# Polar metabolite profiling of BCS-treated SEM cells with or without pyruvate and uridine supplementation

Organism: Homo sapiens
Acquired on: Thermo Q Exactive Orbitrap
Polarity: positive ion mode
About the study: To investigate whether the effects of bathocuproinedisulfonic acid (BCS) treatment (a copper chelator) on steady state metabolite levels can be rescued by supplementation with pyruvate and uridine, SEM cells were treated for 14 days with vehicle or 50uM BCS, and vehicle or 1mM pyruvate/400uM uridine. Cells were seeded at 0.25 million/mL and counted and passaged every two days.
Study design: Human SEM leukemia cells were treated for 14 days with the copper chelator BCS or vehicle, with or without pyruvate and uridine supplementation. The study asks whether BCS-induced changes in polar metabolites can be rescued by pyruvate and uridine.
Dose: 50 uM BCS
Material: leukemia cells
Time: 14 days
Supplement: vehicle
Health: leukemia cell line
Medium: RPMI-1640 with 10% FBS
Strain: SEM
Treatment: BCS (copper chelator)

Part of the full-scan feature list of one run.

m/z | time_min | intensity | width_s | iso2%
158.090 | 5.09 | 2.1e5 | 19 | -
572.082 | 5.09 | 1.9e5 | 18 | -
169.084 | 5.09 | 1.3e5 | 16 | -
178.117 | 5.09 | 8.7e4 | 19 | -
403.003 | 5.09 | 7.3e4 | 37 | -
98.077 | 5.09 | 6.7e4 | 19 | -
136.075 | 5.09 | 5.4e4 | 57 | -
96.044 | 5.09 | 5.3e4 | 19 | -
544.032 | 5.11 | 3.4e5 | 54 | -
562.054 | 5.11 | 1.3e5 | 22 | -
217.140 | 5.11 | 1.0e5 | 19 | -
174.106 | 5.11 | 7.9e4 | 29 | -
91.054 | 5.11 | 6.3e4 | 16 | -
199.132 | 5.11 | 4.1e4 | 25 | -
140.079 | 5.13 | 2.2e5 | 19 | -
129.110 | 5.13 | 7.0e4 | 13 | -
190.086 | 5.13 | 6.8e4 | 22 | -
176.175 | 5.13 | 4.7e4 | 19 | -
151.061 | 5.13 | 4.4e4 | 13 | -
612.176 | 5.13 | 4.3e4 | 26 | -
90.217 | 5.13 | 4.3e4 | 44 | -
414.235 | 5.16 | 9.6e4 | 15 | -
183.076 | 5.16 | 5.2e4 | 15 | -
144.174 | 5.16 | 4.7e4 | 23 | -
199.116 | 5.18 | 1.1e5 | 23 | -
128.107 | 5.18 | 7.6e4 | 22 | -
212.089 | 5.18 | 4.8e4 | 38 | -
157.086 | 5.18 | 4.3e4 | 22 | -
112.075 | 5.18 | 4.2e4 | 22 | -
149.059 | 5.21 | 3.9e5 | 9 | -
413.958 | 5.21 | 2.5e5 | 45 | -
414.228 | 5.21 | 2.2e5 | 35 | -
202.071 | 5.21 | 2.0e5 | 19 | -
239.065 | 5.21 | 1.4e5 | 16 | -
166.097 | 5.21 | 9.1e4 | 10 | -
393.289 | 5.21 | 7.9e4 | 41 | -
778.963 | 5.21 | 6.6e4 | 42 | -
584.019 | 5.21 | 6.2e4 | 19 | -
250.091 | 5.21 | 6.1e4 | 16 | -
300.200 | 5.21 | 5.1e4 | 19 | -
186.076 | 5.21 | 4.8e4 | 25 | -
321.015 | 5.21 | 4.8e4 | 39 | -
294.053 | 5.21 | 4.6e4 | 16 | -
168.093 | 5.21 | 4.6e4 | 22 | -
148.057 | 5.21 | 4.2e4 | 19 | -
388.251 | 5.21 | 4.2e4 | 13 | -
165.091 | 5.21 | 4.1e4 | 25 | -
103.750 | 5.23 | 5.9e4 | 67 | -
459.973 | 5.23 | 5.5e4 | 15 | -
253.179 | 5.23 | 5.0e4 | 9 | -
90.055 | 5.23 | 4.7e4 | 89 | -
273.119 | 5.23 | 4.3e4 | 15 | -
813.969 | 5.26 | 3.1e5 | 64 | -
415.971 | 5.26 | 9.8e4 | 85 | -
759.212 | 5.26 | 4.5e4 | 32 | -
107.070 | 5.26 | 4.4e4 | 18 | -
221.138 | 5.26 | 4.1e4 | 20 | -
140.107 | 5.28 | 5.1e5 | 6 | -
545.036 | 5.28 | 1.1e5 | 34 | -
90.218 | 5.28 | 5.9e4 | 60 | -
235.169 | 5.28 | 4.8e4 | 10 | -
237.196 | 5.28 | 4.6e4 | 22 | -
414.073 | 5.30 | 6.9e4 | 23 | -
103.500 | 5.33 | 2.2e5 | 60 | -
279.092 | 5.33 | 6.1e4 | 26 | -
157.060 | 5.33 | 5.7e4 | 19 | -
380.983 | 5.33 | 5.2e4 | 56 | -
415.229 | 5.33 | 4.6e4 | 13 | -
194.084 | 5.33 | 4.0e4 | 13 | -
173.092 | 5.35 | 4.7e5 | 16 | -
413.966 | 5.35 | 4.4e5 | 73 | -
135.101 | 5.35 | 4.1e5 | 37 | -
414.049 | 5.35 | 2.0e5 | 66 | -
123.080 | 5.35 | 1.5e5 | 15 | -
413.788 | 5.35 | 1.2e5 | 22 | -
814.967 | 5.35 | 8.6e4 | 44 | -
181.122 | 5.35 | 5.6e4 | 15 | -
320.044 | 5.35 | 5.0e4 | 26 | -
196.126 | 5.35 | 4.9e4 | 16 | -
277.200 | 5.35 | 4.6e4 | 16 | -
413.950 | 5.38 | 1.5e5 | 67 | -
760.951 | 5.38 | 6.1e4 | 50 | -
611.179 | 5.38 | 5.6e4 | 12 | -
294.226 | 5.38 | 4.5e4 | 13 | -
193.133 | 5.38 | 4.0e4 | 20 | -
417.995 | 5.40 | 2.4e5 | 41 | -
392.982 | 5.40 | 5.5e4 | 29 | -
156.102 | 5.40 | 4.4e4 | 26 | -
167.033 | 5.40 | 4.4e4 | 45 | -
253.154 | 5.40 | 4.3e4 | 20 | -
418.007 | 5.43 | 2.7e5 | 67 | -
338.018 | 5.43 | 4.3e4 | 57 | -
396.978 | 5.45 | 3.1e5 | 61 | -
144.102 | 5.45 | 9.6e4 | 31 | -
83.060 | 5.48 | 2.0e5 | 15 | -
428.019 | 5.48 | 7.0e4 | 25 | -
211.096 | 5.48 | 5.4e4 | 18 | -
382.014 | 5.48 | 5.0e4 | 25 | -
136.105 | 5.48 | 4.3e4 | 19 | -
302.988 | 5.50 | 7.0e4 | 38 | -
198.148 | 5.50 | 4.7e4 | 10 | -
414.027 | 5.52 | 4.3e5 | 25 | -
71.085 | 5.52 | 4.5e4 | 54 | -
89.996 | 5.55 | 4.9e5 | 20 | -
89.995 | 5.55 | 1.7e5 | 26 | -
362.971 | 5.55 | 7.4e4 | 42 | -
421.321 | 5.55 | 4.5e4 | 13 | -
870.938 | 5.55 | 4.4e4 | 13 | -
414.221 | 5.57 | 1.9e5 | 25 | -
90.108 | 5.57 | 1.6e5 | 57 | -
397.979 | 5.57 | 6.1e4 | 38 | -
792.943 | 5.57 | 5.2e4 | 28 | -
103.500 | 5.60 | 2.2e5 | 20 | -
611.178 | 5.60 | 8.2e4 | 31 | -
350.985 | 5.62 | 1.3e5 | 51 | -
192.086 | 5.62 | 1.3e5 | 25 | -
182.190 | 5.62 | 7.7e4 | 38 | -
536.094 | 5.62 | 6.7e4 | 10 | -
760.951 | 5.62 | 6.6e4 | 10 | -
392.982 | 5.62 | 5.7e4 | 13 | -
778.963 | 5.62 | 5.6e4 | 13 | -
90.219 | 5.62 | 4.9e4 | 20 | -
395.968 | 5.62 | 4.4e4 | 13 | -
198.087 | 5.65 | 1.3e5 | 9 | -
171.076 | 5.65 | 1.1e5 | 16 | -
149.064 | 5.65 | 5.6e4 | 19 | -
133.101 | 5.65 | 4.5e4 | 16 | -
132.096 | 5.67 | 1.2e5 | 12 | -
511.137 | 5.67 | 1.1e5 | 7 | -
239.066 | 5.67 | 1.0e5 | 22 | -
124.021 | 5.67 | 6.5e4 | 20 | -
128.045 | 5.67 | 6.1e4 | 13 | -
309.125 | 5.69 | 3.7e5 | 7 | -
535.090 | 5.69 | 3.2e5 | 15 | -
454.053 | 5.69 | 3.1e5 | 9 | -
141.066 | 5.69 | 2.7e5 | 7 | -
403.003 | 5.69 | 2.3e5 | 9 | -
398.974 | 5.69 | 2.2e5 | 10 | -
160.042 | 5.69 | 1.4e5 | 7 | -
304.050 | 5.69 | 1.3e5 | 45 | -
394.014 | 5.69 | 1.2e5 | 9 | -
188.091 | 5.69 | 1.1e5 | 10 | -
285.071 | 5.69 | 9.7e4 | 13 | -
91.054 | 5.69 | 7.3e4 | 43 | -
215.066 | 5.69 | 7.3e4 | 41 | -
209.059 | 5.69 | 7.2e4 | 12 | -
332.999 | 5.69 | 6.5e4 | 92 | -
304.065 | 5.69 | 6.2e4 | 7 | -
146.081 | 5.69 | 5.3e4 | 9 | -
275.087 | 5.72 | 4.5e5 | 18 | -
631.798 | 5.72 | 3.2e5 | 10 | -
491.981 | 5.72 | 3.0e5 | 126 | -
348.993 | 5.72 | 3.0e5 | 10 | -
382.999 | 5.72 | 2.8e5 | 64 | -
153.042 | 5.72 | 2.7e5 | 80 | -
132.096 | 5.72 | 2.0e5 | 19 | -
346.977 | 5.72 | 1.7e5 | 75 | -
438.058 | 5.72 | 1.6e5 | 10 | -
329.060 | 5.72 | 1.6e5 | 7 | -
745.867 | 5.72 | 1.1e5 | 9 | -
140.016 | 5.72 | 1.0e5 | 48 | -
216.097 | 5.72 | 1.0e5 | 15 | -
581.007 | 5.72 | 8.9e4 | 61 | -
252.049 | 5.72 | 8.4e4 | 55 | -
122.006 | 5.72 | 7.9e4 | 19 | -
260.076 | 5.72 | 6.6e4 | 26 | -
180.145 | 5.72 | 6.6e4 | 18 | -
164.055 | 5.72 | 6.4e4 | 22 | -
76.075 | 5.72 | 5.5e4 | 10 | -
191.027 | 5.72 | 5.5e4 | 13 | -
242.065 | 5.72 | 5.5e4 | 13 | -
94.065 | 5.72 | 5.3e4 | 22 | -
294.154 | 5.72 | 5.2e4 | 7 | -
297.241 | 5.72 | 4.8e4 | 25 | -
681.475 | 5.72 | 4.5e4 | 50 | -
352.017 | 5.74 | 4.5e5 | 79 | -
350.001 | 5.74 | 2.6e5 | 92 | -
353.004 | 5.74 | 1.8e5 | 13 | -
150.000 | 5.74 | 1.5e5 | 18 | -
672.826 | 5.74 | 1.5e5 | 9 | -
192.065 | 5.74 | 1.2e5 | 12 | -
406.013 | 5.74 | 8.8e4 | 47 | -
320.998 | 5.74 | 7.3e4 | 7 | -
165.995 | 5.74 | 6.5e4 | 76 | -
197.044 | 5.74 | 6.0e4 | 13 | -
133.107 | 5.74 | 5.8e4 | 19 | -
338.017 | 5.74 | 4.8e4 | 7 | -
722.503 | 5.74 | 4.6e4 | 6 | -
227.102 | 5.74 | 4.2e4 | 22 | -
271.038 | 5.77 | 2.7e5 | 12 | -
788.608 | 5.77 | 1.9e5 | 34 | -
663.450 | 5.77 | 1.9e5 | 58 | -
697.013 | 5.77 | 1.1e5 | 18 | -
201.052 | 5.77 | 9.2e4 | 29 | -
90.547 | 5.77 | 7.7e4 | 67 | -
703.567 | 5.77 | 6.8e4 | 22 | -
343.111 | 5.77 | 5.9e4 | 15 | -
142.050 | 5.77 | 5.6e4 | 15 | -
160.060 | 5.77 | 5.0e4 | 10 | -
123.013 | 5.77 | 4.7e4 | 23 | -
107.070 | 5.77 | 4.4e4 | 7 | -
182.048 | 5.77 | 4.3e4 | 18 | -
215.055 | 5.79 | 3.8e5 | 15 | -
209.092 | 5.79 | 3.1e5 | 15 | -
287.086 | 5.79 | 2.2e5 | 21 | -
163.071 | 5.79 | 1.7e5 | 15 | -
293.040 | 5.79 | 8.8e4 | 24 | -
289.136 | 5.79 | 8.4e4 | 15 | -
582.023 | 5.79 | 7.5e4 | 28 | -
400.241 | 5.79 | 7.0e4 | 18 | -
515.411 | 5.79 | 5.5e4 | 7 | -
452.320 | 5.79 | 4.9e4 | 22 | -
172.169 | 5.79 | 4.5e4 | 59 | -
482.403 | 5.79 | 4.4e4 | 24 | -
108.044 | 5.79 | 4.1e4 | 72 | -
239.138 | 5.82 | 5.8e5 | 72 | -
283.037 | 5.82 | 4.0e5 | 40 | -
173.055 | 5.82 | 3.4e5 | 27 | -
435.936 | 5.82 | 1.8e5 | 19 | -
436.929 | 5.82 | 1.6e5 | 22 | -
130.061 | 5.82 | 1.6e5 | 33 | -
190.082 | 5.82 | 1.3e5 | 18 | -
124.039 | 5.82 | 1.3e5 | 47 | -
532.438 | 5.82 | 1.3e5 | 68 | -
106.086 | 5.82 | 1.3e5 | 19 | -
680.472 | 5.82 | 1.1e5 | 59 | -
732.998 | 5.82 | 9.9e4 | 24 | -
361.123 | 5.82 | 9.9e4 | 21 | -
786.592 | 5.82 | 8.3e4 | 56 | -
136.075 | 5.82 | 7.9e4 | 21 | -
138.054 | 5.82 | 7.1e4 | 41 | -
830.897 | 5.82 | 6.5e4 | 116 | -
164.143 | 5.82 | 6.5e4 | 40 | -
128.058 | 5.82 | 6.2e4 | 12 | -
151.111 | 5.82 | 6.2e4 | 91 | -
155.045 | 5.82 | 6.0e4 | 13 | -
157.043 | 5.82 | 5.7e4 | 10 | -
314.146 | 5.82 | 5.1e4 | 19 | -
112.050 | 5.84 | 3.9e5 | 13 | -
250.987 | 5.84 | 2.5e5 | 67 | -
266.088 | 5.84 | 2.3e5 | 22 | -
760.575 | 5.84 | 2.0e5 | 40 | -
404.980 | 5.84 | 1.7e5 | 21 | -
245.065 | 5.84 | 1.6e5 | 18 | -
284.098 | 5.84 | 1.3e5 | 16 | -
186.076 | 5.84 | 1.1e5 | 61 | -
310.110 | 5.84 | 9.1e4 | 44 | -
313.174 | 5.84 | 8.5e4 | 27 | -
496.937 | 5.84 | 7.8e4 | 12 | -
207.061 | 5.84 | 7.6e4 | 15 | -
219.056 | 5.84 | 7.6e4 | 43 | -
123.100 | 5.84 | 6.2e4 | 37 | -
147.091 | 5.84 | 6.1e4 | 38 | -
297.133 | 5.84 | 5.8e4 | 9 | -
304.247 | 5.84 | 5.7e4 | 27 | -
402.964 | 5.84 | 5.7e4 | 13 | -
96.044 | 5.84 | 5.4e4 | 88 | -
276.195 | 5.84 | 5.1e4 | 22 | -
171.101 | 5.84 | 5.0e4 | 25 | -
277.102 | 5.84 | 4.7e4 | 7 | -
746.563 | 5.84 | 4.0e4 | 7 | -
136.112 | 5.87 | 1.3e5 | 32 | -
243.054 | 5.87 | 9.4e4 | 64 | -
227.183 | 5.87 | 8.9e4 | 60 | -
195.037 | 5.87 | 6.7e4 | 7 | -
202.143 | 5.87 | 5.5e4 | 26 | -
245.193 | 5.87 | 4.6e4 | 7 | -
165.113 | 5.87 | 4.6e4 | 9 | -
241.059 | 5.89 | 2.3e5 | 69 | -
459.069 | 5.89 | 1.1e5 | 35 | -
193.133 | 5.89 | 6.9e4 | 52 | -
200.128 | 5.89 | 6.5e4 | 82 | -
696.944 | 5.89 | 5.9e4 | 10 | -
679.002 | 5.89 | 4.6e4 | 10 | -
800.946 | 5.89 | 4.4e4 | 9 | -
230.113 | 5.89 | 4.2e4 | 21 | -
136.062 | 5.92 | 6.2e5 | 78 | -
263.075 | 5.92 | 4.4e5 | 22 | -
130.086 | 5.92 | 2.7e5 | 16 | -
118.081 | 5.92 | 2.4e5 | 6 | -
206.066 | 5.92 | 2.2e5 | 37 | -
189.050 | 5.92 | 1.2e5 | 18 | -
190.050 | 5.92 | 1.0e5 | 111 | -
203.055 | 5.92 | 1.0e5 | 35 | -
228.122 | 5.92 | 7.1e4 | 91 | -
438.376 | 5.92 | 6.6e4 | 33 | -
283.189 | 5.92 | 5.3e4 | 36 | -
383.215 | 5.92 | 5.2e4 | 68 | -
207.017 | 5.92 | 4.5e4 | 18 | -
810.593 | 5.92 | 4.5e4 | 16 | -
630.044 | 5.94 | 2.5e5 | 36 | -
224.076 | 5.94 | 1.6e5 | 31 | -
118.092 | 5.94 | 1.2e5 | 18 | -
139.075 | 5.94 | 8.7e4 | 34 | -
139.049 | 5.94 | 7.8e4 | 46 | -
189.039 | 5.94 | 7.5e4 | 13 | -
537.165 | 5.94 | 7.4e4 | 102 | -
195.076 | 5.94 | 6.3e4 | 30 | -
169.122 | 5.94 | 6.1e4 | 63 | -
230.139 | 5.94 | 5.9e4 | 25 | -
186.149 | 5.94 | 5.7e4 | 75 | -
328.010 | 5.94 | 5.6e4 | 35 | -
85.028 | 5.94 | 4.9e4 | 27 | -
293.174 | 5.94 | 4.8e4 | 46 | -
230.174 | 5.94 | 4.8e4 | 34 | -
648.457 | 5.94 | 4.8e4 | 18 | -
344.226 | 5.94 | 4.8e4 | 18 | -
326.252 | 5.94 | 4.6e4 | 74 | -
164.067 | 5.94 | 4.3e4 | 12 | -
394.168 | 5.96 | 7.9e4 | 12 | -
118.052 | 5.96 | 7.8e4 | 15 | -
156.138 | 5.96 | 5.7e4 | 61 | -
762.587 | 5.96 | 5.4e4 | 15 | -
137.096 | 5.96 | 5.1e4 | 30 | -
237.196 | 5.96 | 5.0e4 | 9 | -
277.200 | 5.96 | 5.0e4 | 68 | -
815.692 | 5.96 | 4.4e4 | 16 | -
175.148 | 5.96 | 4.2e4 | 27 | -
127.072 | 5.99 | 5.8e5 | 13 | -
162.076 | 5.99 | 3.6e5 | 19 | -
836.905 | 5.99 | 2.4e5 | 31 | 25
91.107 | 5.99 | 1.7e5 | 19 | -
516.036 | 5.99 | 1.4e5 | 25 | -
214.180 | 5.99 | 9.2e4 | 76 | -
338.154 | 5.99 | 8.7e4 | 15 | -
193.158 | 5.99 | 8.5e4 | 41 | -
168.089 | 5.99 | 7.8e4 | 16 | -
268.172 | 5.99 | 6.3e4 | 12 | -
227.139 | 5.99 | 6.2e4 | 49 | -
207.123 | 5.99 | 6.2e4 | 36 | -
211.096 | 5.99 | 6.0e4 | 28 | -
384.293 | 5.99 | 5.3e4 | 82 | -
354.335 | 5.99 | 5.3e4 | 49 | -
168.138 | 5.99 | 5.2e4 | 18 | -
89.071 | 5.99 | 5.0e4 | 16 | -
261.242 | 5.99 | 5.0e4 | 85 | -
208.169 | 5.99 | 4.9e4 | 70 | -
158.081 | 5.99 | 4.9e4 | 29 | -
204.086 | 6.01 | 1.9e5 | 55 | -
229.198 | 6.01 | 1.4e5 | 75 | -
155.106 | 6.01 | 9.9e4 | 38 | -
232.100 | 6.01 | 8.7e4 | 21 | -
178.159 | 6.01 | 8.5e4 | 49 | -
377.249 | 6.01 | 8.4e4 | 15 | -
631.047 | 6.01 | 7.5e4 | 36 | -
759.212 | 6.01 | 5.5e4 | 28 | -
336.325 | 6.01 | 5.2e4 | 47 | -
184.112 | 6.01 | 5.2e4 | 21 | -
267.195 | 6.01 | 4.5e4 | 36 | -
176.139 | 6.04 | 5.5e5 | 16 | -
244.190 | 6.04 | 3.4e5 | 76 | -
247.166 | 6.04 | 3.2e5 | 133 | -
190.107 | 6.04 | 2.5e5 | 61 | -
133.099 | 6.04 | 1.7e5 | 18 | -
138.122 | 6.04 | 1.7e5 | 15 | -
460.202 | 6.04 | 1.2e5 | 64 | -
259.092 | 6.04 | 1.1e5 | 15 | -
261.155 | 6.04 | 1.1e5 | 18 | -
256.175 | 6.04 | 1.0e5 | 60 | -
188.055 | 6.04 | 8.1e4 | 33 | -
391.001 | 6.04 | 8.1e4 | 58 | -
300.200 | 6.04 | 7.8e4 | 72 | -
180.145 | 6.04 | 7.4e4 | 16 | -
403.303 | 6.04 | 6.1e4 | 32 | -
186.112 | 6.04 | 5.9e4 | 67 | -
794.540 | 6.04 | 5.5e4 | 18 | -
167.033 | 6.04 | 5.4e4 | 37 | -
112.039 | 6.04 | 5.3e4 | 35 | -
203.062 | 6.04 | 5.0e4 | 51 | -
126.091 | 6.04 | 4.9e4 | 18 | -
115.050 | 6.04 | 4.8e4 | 27 | -
174.112 | 6.04 | 4.8e4 | 31 | -
134.117 | 6.06 | 2.0e5 | 28 | -
139.114 | 6.06 | 1.8e5 | 18 | -
370.231 | 6.06 | 1.7e5 | 22 | -
139.124 | 6.06 | 1.6e5 | 12 | -
90.066 | 6.06 | 1.4e5 | 13 | -
74.086 | 6.06 | 1.4e5 | 15 | -
141.123 | 6.06 | 1.2e5 | 18 | -
173.128 | 6.06 | 9.6e4 | 37 | -
210.060 | 6.06 | 9.1e4 | 28 | -
139.112 | 6.06 | 8.8e4 | 40 | -
517.419 | 6.06 | 7.7e4 | 18 | -
346.148 | 6.06 | 7.5e4 | 31 | -
139.162 | 6.06 | 6.4e4 | 12 | -
311.166 | 6.06 | 6.3e4 | 15 | -
116.143 | 6.06 | 6.0e4 | 21 | -
118.050 | 6.06 | 6.0e4 | 15 | -
137.112 | 6.06 | 5.9e4 | 12 | -
279.092 | 6.06 | 5.8e4 | 78 | -
154.050 | 6.06 | 5.8e4 | 59 | -
247.042 | 6.06 | 5.2e4 | 28 | -
168.069 | 6.06 | 4.5e4 | 22 | -
194.084 | 6.09 | 1.7e5 | 35 | -
304.149 | 6.09 | 1.5e5 | 15 | -
139.125 | 6.09 | 1.4e5 | 19 | -
200.164 | 6.09 | 9.5e4 | 76 | -
115.075 | 6.09 | 8.1e4 | 32 | -
207.159 | 6.09 | 7.4e4 | 68 | -
852.878 | 6.09 | 7.2e4 | 36 | -
